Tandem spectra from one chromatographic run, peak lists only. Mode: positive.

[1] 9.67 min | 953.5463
strong (>30%): 563.227 619.290 675.354 564.230 731.414
medium (5-30%): 163.113 620.290 676.358 732.415 415.176 149.060 205.122 107.047 565.239

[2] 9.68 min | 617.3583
strong (>30%): 219.174 615.577 259.177 540.004 336.122
medium (5-30%): 220.179 615.462 163.108 331.945 353.123 308.292 149.062 233.192 260.174

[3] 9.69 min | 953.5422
strong (>30%): 563.228 619.292 564.233 675.349 731.419
medium (5-30%): 415.178 676.359 163.113 149.062 620.284 732.418 471.237 205.121 416.172

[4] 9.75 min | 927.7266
strong (>30%): 927.724
medium (5-30%): 335.221 479.340
weak (<5%): 223.094 334.228 650.483 612.432 213.144 411.236 335.124 672.492 211.144 231.040 285.157

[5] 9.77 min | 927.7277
strong (>30%): 927.726
medium (5-30%): 335.221 671.491
weak (<5%): 336.227 629.462 132.076 307.153 311.147 923.414 371.093 299.180 409.214 630.465 629.551

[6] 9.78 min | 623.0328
strong (>30%): 540.006 623.034 477.990 393.969
medium (5-30%): 558.016 475.995 455.987 415.972 413.978 541.005 351.959 331.955 289.944 125.993

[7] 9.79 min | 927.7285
strong (>30%): 927.725
medium (5-30%): 335.222 629.480 336.221
weak (<5%): 237.102 251.134 615.494 267.108 207.137 109.100 174.974 413.188 570.387 359.024

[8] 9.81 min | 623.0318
strong (>30%): 540.005 623.034 477.990 558.018 393.970
medium (5-30%): 475.995 413.975 455.986 415.972 331.952 541.004 351.963 329.957 289.941

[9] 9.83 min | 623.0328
strong (>30%): 540.006 623.032 477.990 558.017
medium (5-30%): 475.995 455.990 415.973 331.957 393.974 413.976 351.961 290.928 541.008 289.944

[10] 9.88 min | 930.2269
strong (>30%): 930.223 927.726 355.067 359.028 356.070 357.074
medium (5-30%): 371.095 431.088 299.062 373.090 361.024 358.069 335.216 360.027

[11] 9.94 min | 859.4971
strong (>30%): 691.588 692.584
medium (5-30%): 693.570 693.602 207.007 95.090 309.280 297.109 742.810 419.228
weak (<5%): 692.436 352.152 856.202 525.333

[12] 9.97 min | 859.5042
strong (>30%): 691.584 692.587
medium (5-30%): 693.593 692.517 691.490
weak (<5%): 253.106 857.187 403.192 495.223 267.124 377.197 121.066 166.097 499.229

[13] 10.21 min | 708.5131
strong (>30%): 495.268 551.326 607.389 663.457 496.268 608.392 552.335
medium (5-30%): 664.456 439.203 609.395 497.267 383.143 553.337 440.204

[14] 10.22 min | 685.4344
strong (>30%): 685.434
weak (<5%): 685.249

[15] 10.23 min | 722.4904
strong (>30%): 685.434 551.327 495.266
medium (5-30%): 607.392 552.331 608.392 496.268 663.451 686.442 664.458 439.201
weak (<5%): 609.392 553.333 497.272

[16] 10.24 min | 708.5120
strong (>30%): 551.327 495.264 607.389 663.453 552.329 608.393 496.268
medium (5-30%): 664.455 439.202 609.396 497.272 553.335 440.204 665.463

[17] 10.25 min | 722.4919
strong (>30%): 685.435 551.328 495.265
medium (5-30%): 607.391 496.268 552.332 663.452 608.395 439.203 664.455 686.437
weak (<5%): 553.333 609.395 497.272

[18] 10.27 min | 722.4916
strong (>30%): 685.435 551.329 495.265
medium (5-30%): 607.391 552.331 663.451 608.394 496.269 439.204 686.437 664.456
weak (<5%): 609.398 553.340 497.271

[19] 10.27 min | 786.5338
strong (>30%): 124.087
medium (5-30%): 125.085 551.332 607.390 495.273 126.090 123.092
weak (<5%): 122.095 663.454 552.335 496.267 439.212 608.391 497.281

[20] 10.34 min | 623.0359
strong (>30%): 623.031 477.989 540.004 558.015
medium (5-30%): 475.995 393.971 541.007 455.983 351.964 415.969 206.965 269.934 560.007 456.991

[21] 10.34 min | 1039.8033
strong (>30%): 1039.802
medium (5-30%): 309.283 339.327 317.914 310.280 340.334 319.132 369.172 311.281 310.918 285.084 685.419 193.082 380.216

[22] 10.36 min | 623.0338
strong (>30%): 540.007 623.030 477.988 558.019
medium (5-30%): 393.971 415.966 331.954 413.974 455.982 541.013 475.992 291.936 287.946 333.955

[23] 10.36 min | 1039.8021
strong (>30%): 1039.803
medium (5-30%): 339.328 340.323 309.276 310.275 685.448 339.301 375.243 379.171 380.182 186.999 170.967 471.172 381.206

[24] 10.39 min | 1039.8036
strong (>30%): 1039.804
medium (5-30%): 340.328 309.280 309.240 339.315 310.277 310.299 102.072 272.070 277.177 287.085 178.191 321.069 439.224

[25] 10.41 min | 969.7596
strong (>30%): 969.759
medium (5-30%): 311.296 559.529 560.519 326.142 241.098 95.091 269.108 135.118 307.189 254.019
weak (<5%): 686.449 156.984 283.260

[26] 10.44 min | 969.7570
strong (>30%): 969.756
medium (5-30%): 559.527 284.266 283.269 311.294
weak (<5%): 339.309 433.208 312.311 233.057 823.758 214.160 337.167 805.560 331.149

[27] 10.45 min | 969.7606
strong (>30%): 969.757
medium (5-30%): 559.522 284.266 311.293 319.223 283.261 561.518
weak (<5%): 339.321 179.075 311.151 624.547 600.244 340.321 241.108

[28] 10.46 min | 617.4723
strong (>30%): 559.517 560.518
medium (5-30%): 615.576 393.963 561.536
weak (<5%): 558.006 188.026 261.115 559.431 318.174 294.221 560.426 615.461 209.113

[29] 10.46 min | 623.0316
strong (>30%): 540.008 623.032 558.024 477.990
medium (5-30%): 393.980 413.977 415.967 475.995 292.921 351.956 560.518 289.946 621.376 267.950

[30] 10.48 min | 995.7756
strong (>30%): 995.781
medium (5-30%): 337.313 355.074 338.319 311.297 369.003 340.322 559.531 445.080 123.111 365.341 132.991 223.067 293.154

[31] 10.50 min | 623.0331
strong (>30%): 540.002 623.030 477.988 475.990 558.022
medium (5-30%): 393.970 541.006 456.002 413.975 331.952 353.956 289.941 267.942 391.973

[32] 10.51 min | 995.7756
strong (>30%): 995.774
medium (5-30%): 311.300 360.029 159.074 339.330 309.275 236.926 303.048 279.153 188.028
weak (<5%): 285.833 223.063 212.074 149.051

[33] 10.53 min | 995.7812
strong (>30%): 995.775
medium (5-30%): 309.278
weak (<5%): 339.323 179.037 341.334 209.059 248.037 340.326 463.209 305.918 165.112 341.148 383.189 648.570

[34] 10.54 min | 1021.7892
strong (>30%): 1021.798
medium (5-30%): 337.156 226.956 337.311 339.316 365.222 338.322 647.575 366.345 233.915 310.289 262.073 643.289 125.138

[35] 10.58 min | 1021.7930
strong (>30%): 1021.788
medium (5-30%): 309.276 226.957 158.965 226.989 357.143 340.329 339.325 337.305 175.153 179.100 123.042 280.996 173.075

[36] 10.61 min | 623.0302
strong (>30%): 540.004 623.031 558.016 477.989 475.990 455.984 413.977
medium (5-30%): 351.955 393.967 289.944 395.961 331.952 353.949 621.424

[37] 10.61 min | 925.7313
strong (>30%): 925.735
medium (5-30%): 340.322 311.294 922.032 277.219 193.091 177.116 183.785
weak (<5%): 265.106 591.600 300.996 319.152 301.058 593.490

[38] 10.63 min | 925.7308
strong (>30%): 925.732
medium (5-30%): 283.263 311.290
weak (<5%): 312.292 311.258 137.060 285.972 363.102 307.182 355.066 922.006 179.063 201.055 284.187

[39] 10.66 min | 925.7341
strong (>30%): 925.727
medium (5-30%): 311.293 283.260 339.326
weak (<5%): 232.898 312.299 313.294 340.327 922.003 284.265 371.098 379.168 132.987 648.551

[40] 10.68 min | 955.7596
strong (>30%): 955.752 952.752 951.747 953.749
medium (5-30%): 657.500 951.689 952.690 952.649 953.645 399.196 353.128 344.876 397.950 658.480

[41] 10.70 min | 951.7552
strong (>30%): 951.747
medium (5-30%): 657.510 237.110 617.516 312.291 339.330 175.154 340.333 658.517
weak (<5%): 753.589 139.112 283.264 352.908 212.079

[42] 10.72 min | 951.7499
strong (>30%): 951.751
medium (5-30%): 158.970 162.053 310.283
weak (<5%): 339.328 338.327 309.275 169.061 356.936 464.211 198.978 498.841 366.347 743.392

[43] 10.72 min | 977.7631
strong (>30%): 977.766
medium (5-30%): 309.278 974.830 974.766 119.011 337.310 137.054 381.150 308.116 311.289 283.130 296.167 338.318 808.985

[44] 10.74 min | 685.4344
strong (>30%): 685.435
medium (5-30%): 175.013 301.158 176.023 429.095
weak (<5%): 285.012 302.172 223.096 156.012 193.076 559.531 184.889 226.960 382.258

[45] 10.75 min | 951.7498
strong (>30%): 951.752
medium (5-30%): 309.279 310.287 340.325
weak (<5%): 312.300 207.085 341.311 146.990 339.326 402.875 158.961 335.167 437.210 727.602

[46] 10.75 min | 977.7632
strong (>30%): 977.767
medium (5-30%): 337.315 309.273 591.344 384.195 191.009
weak (<5%): 124.083 279.979 317.952 482.259 338.312 376.056 316.200 973.780

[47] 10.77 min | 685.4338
strong (>30%): 685.435
medium (5-30%): 175.016 301.154 237.113 295.093 179.069
weak (<5%): 101.069 329.219 223.101 289.117 387.146 161.057 311.305 197.067

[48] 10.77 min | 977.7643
strong (>30%): 977.762
medium (5-30%): 309.283 366.345 381.150 365.293 216.927 337.319 810.013 381.068 416.137 507.185 680.908
weak (<5%): 311.129 764.263

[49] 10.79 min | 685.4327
strong (>30%): 685.435
medium (5-30%): 175.017 211.092 301.158
weak (<5%): 183.059 249.107 683.567 123.077 225.050 226.951 262.992 302.144 113.055 196.109

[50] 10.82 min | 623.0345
strong (>30%): 540.001 623.029 477.986 558.014
medium (5-30%): 475.995 413.972 393.964 331.948 455.973 541.005 415.979 351.949 269.135 340.358

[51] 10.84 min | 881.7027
strong (>30%): 881.706
medium (5-30%): 340.328 280.167 421.208 137.058 120.989 343.157 233.115 278.899 409.172 350.907 443.762 543.362 404.824

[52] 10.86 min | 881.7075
strong (>30%): 881.701
medium (5-30%): 164.919
weak (<5%): 403.285 318.964 381.150 206.054 347.219 297.125 446.276 677.243 255.059 303.802 179.077 313.291

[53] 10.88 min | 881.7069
strong (>30%): 881.710
weak (<5%): 215.093 363.151 116.907 339.331 226.952 359.096 155.112 193.079 264.126 438.205 284.267 285.789 647.531

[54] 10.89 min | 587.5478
strong (>30%): 587.545
medium (5-30%): 585.536 221.126 216.924 160.998 261.073 136.048 197.077 239.064 263.126 207.053 303.062
weak (<5%): 153.053 119.006

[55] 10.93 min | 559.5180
strong (>30%): 559.515
medium (5-30%): 221.113 175.041 557.510 245.041 265.142 373.270 248.148 335.084 185.888 261.144 277.074 123.044 197.042

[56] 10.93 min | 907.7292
strong (>30%): 907.729
medium (5-30%): 904.750 216.920 903.742 339.320 904.701 338.303 96.927 189.945 366.983 476.252 709.367 312.016 292.158

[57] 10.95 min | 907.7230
strong (>30%): 907.722
medium (5-30%): 216.920 904.743 903.748 353.236 175.097 158.965 218.924 647.474 137.058 385.187 905.335 226.950 311.302

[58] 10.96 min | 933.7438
strong (>30%): 933.733
medium (5-30%): 209.079 337.288 151.112 931.769 309.281 931.722
weak (<5%): 168.001 482.884 647.559 370.123 534.003 321.030 498.369

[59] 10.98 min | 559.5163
strong (>30%): 559.518
medium (5-30%): 221.059 179.068 323.152 123.122 280.186 315.017
weak (<5%): 217.052 257.999 174.156 223.058 337.196 191.075 424.033

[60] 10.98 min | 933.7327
strong (>30%): 933.739
medium (5-30%): 176.074 191.061 163.062 424.214 436.210 495.016 236.977 191.031 207.170 391.117 158.968 362.933 238.944

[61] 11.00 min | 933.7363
strong (>30%): 933.736
medium (5-30%): 309.282 336.297 181.084 648.567 931.772 176.080
weak (<5%): 242.933 931.225 509.263 158.964 378.125 409.178 170.031

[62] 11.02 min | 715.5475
strong (>30%): 647.560 648.559
medium (5-30%): 649.562 341.307 176.068 342.305 363.284
weak (<5%): 650.534 337.147 231.063 163.075 123.123 132.986 653.574

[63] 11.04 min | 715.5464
strong (>30%): 647.556 648.564
medium (5-30%): 341.312 363.296 649.572 648.512 237.107
weak (<5%): 153.048 342.312 145.023 647.459 162.052 283.116 515.049

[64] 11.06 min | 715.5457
strong (>30%): 647.556 648.562
medium (5-30%): 649.573 647.469 341.306
weak (<5%): 363.286 167.106 325.164 97.102 512.993 265.135 158.957 310.927 443.209

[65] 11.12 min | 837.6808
strong (>30%): 837.680
medium (5-30%): 339.170 235.134 226.952 379.066 431.992 429.074 176.043 97.102 173.001 216.905 137.064 359.987 834.562

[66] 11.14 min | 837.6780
strong (>30%): 837.686
medium (5-30%): 226.946 323.130 363.182 617.232 355.069 697.012
weak (<5%): 290.011 397.196 176.066 319.107 581.020 567.197 506.993

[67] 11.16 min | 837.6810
strong (>30%): 837.677
medium (5-30%): 311.292
weak (<5%): 334.926 833.549 163.113 197.087 382.192 636.892 161.016 265.043 328.927 485.253 360.951 469.135

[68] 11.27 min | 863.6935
strong (>30%): 863.688
medium (5-30%): 226.953 397.048 379.205 193.087 195.101 604.928 132.987 202.991 581.207 347.156 267.119 341.333 401.194

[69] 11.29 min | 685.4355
strong (>30%): 685.433
medium (5-30%): 132.991 226.951 229.169 559.155 221.109 293.141 428.131 213.093 137.053 184.891 447.242 176.064 103.012

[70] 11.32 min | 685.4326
strong (>30%): 685.432
medium (5-30%): 226.949 683.351 433.238 315.188 203.109 409.162 182.992 430.336 341.168 230.051 245.069 247.053 189.041

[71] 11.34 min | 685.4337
strong (>30%): 685.438
medium (5-30%): 413.142 163.006 135.035 381.182 123.123 160.986 298.074 239.126 341.158 205.053 293.185 307.079 207.080

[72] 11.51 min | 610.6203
strong (>30%): 282.280 310.311 327.336
medium (5-30%): 299.304 309.329 311.316 281.295 328.336 300.309 283.289 310.255 565.556
weak (<5%): 175.041 284.280

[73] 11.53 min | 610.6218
strong (>30%): 282.277 310.309
medium (5-30%): 327.339 299.302 281.297 283.277 309.327 565.559 328.339 300.307 566.572 311.309
weak (<5%): 152.073 176.069

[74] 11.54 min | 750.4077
strong (>30%): 709.381 711.381 710.384
medium (5-30%): 712.384
weak (<5%): 693.354 713.389 694.356 750.410 695.351 712.291 655.325

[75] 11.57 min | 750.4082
strong (>30%): 709.380 711.381 710.385
medium (5-30%): 712.384
weak (<5%): 693.352 713.385 695.350 750.416 694.356 653.318

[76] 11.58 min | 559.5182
strong (>30%): 559.520
medium (5-30%): 237.108 269.143 345.165 251.101 235.056 263.169 340.180 474.362 204.058 321.014 423.219 162.053 271.040

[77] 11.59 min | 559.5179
strong (>30%): 559.515
medium (5-30%): 158.964 209.080 289.154 343.149 261.075 217.083 188.079 265.140 193.092 539.363 295.138 347.054 277.203

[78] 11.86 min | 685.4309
strong (>30%): 685.434
medium (5-30%): 226.953 175.031 497.274 295.110
weak (<5%): 342.163 350.994 137.910 241.036 325.150 237.114 414.175 205.057 158.969

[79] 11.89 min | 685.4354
strong (>30%): 685.441
medium (5-30%): 226.948 310.014 344.218 158.966 191.028
weak (<5%): 132.980 409.209 342.982 344.049 237.106 191.011 551.346 129.987

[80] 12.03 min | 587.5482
strong (>30%): 587.546
medium (5-30%): 153.096 519.256 385.156 218.918 311.292 315.180 193.120 261.068 184.984 177.085 170.085 124.094 174.009

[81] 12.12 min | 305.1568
strong (>30%): 305.156
medium (5-30%): 303.136 250.172 184.889 270.031 173.032 148.007 138.906

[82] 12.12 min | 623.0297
strong (>30%): 540.008 623.029 558.021 477.990 455.987
medium (5-30%): 413.976 475.993 541.015 415.970 393.973 351.964 331.953 289.942 269.937

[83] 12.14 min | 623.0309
strong (>30%): 623.035 540.008 477.988 475.993 393.974
medium (5-30%): 413.976 558.021 455.987 331.952 541.011 415.967 351.963 478.985 289.941

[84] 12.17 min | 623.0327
strong (>30%): 623.033 540.009 477.989 558.017 393.972
medium (5-30%): 455.985 415.971 475.998 351.961 413.973 289.941 331.952 478.992 541.008

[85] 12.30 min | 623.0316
strong (>30%): 540.006 623.033 477.988 558.016
medium (5-30%): 393.971 455.984 475.991 413.973 415.973 541.011 331.955 351.957 290.923 373.962

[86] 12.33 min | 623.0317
strong (>30%): 540.004 623.032 477.989
medium (5-30%): 558.017 455.985 475.994 393.970 415.973 413.978 541.013 351.962 457.982 331.955 373.963

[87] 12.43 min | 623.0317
strong (>30%): 540.006 623.033 477.988 558.017
medium (5-30%): 475.993 393.970 455.988 413.975 415.972 541.009 331.956 351.961 289.943 457.984

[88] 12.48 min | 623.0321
strong (>30%): 540.006 623.033 477.989 558.017
medium (5-30%): 393.970 475.993 455.987 415.973 413.977 331.953 541.010 351.960 289.943 457.983

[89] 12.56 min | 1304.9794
strong (>30%): 701.965 703.962 683.950
medium (5-30%): 685.949 681.955 602.026 711.965 702.966 582.022 704.963 684.963 637.948 663.947
weak (<5%): 701.872

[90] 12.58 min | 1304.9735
strong (>30%): 701.961 703.962
medium (5-30%): 683.956 702.968 681.960 582.014 711.955 685.957 602.025 684.950 704.964 713.961
weak (<5%): 663.943 637.950

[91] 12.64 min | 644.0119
strong (>30%): 644.013
medium (5-30%): 266.915 602.026 210.924 250.944 254.889 280.890 327.355 453.736 533.672 622.028 191.012 363.776 601.971

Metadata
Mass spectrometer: maXis
This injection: run type: blank
Dataset: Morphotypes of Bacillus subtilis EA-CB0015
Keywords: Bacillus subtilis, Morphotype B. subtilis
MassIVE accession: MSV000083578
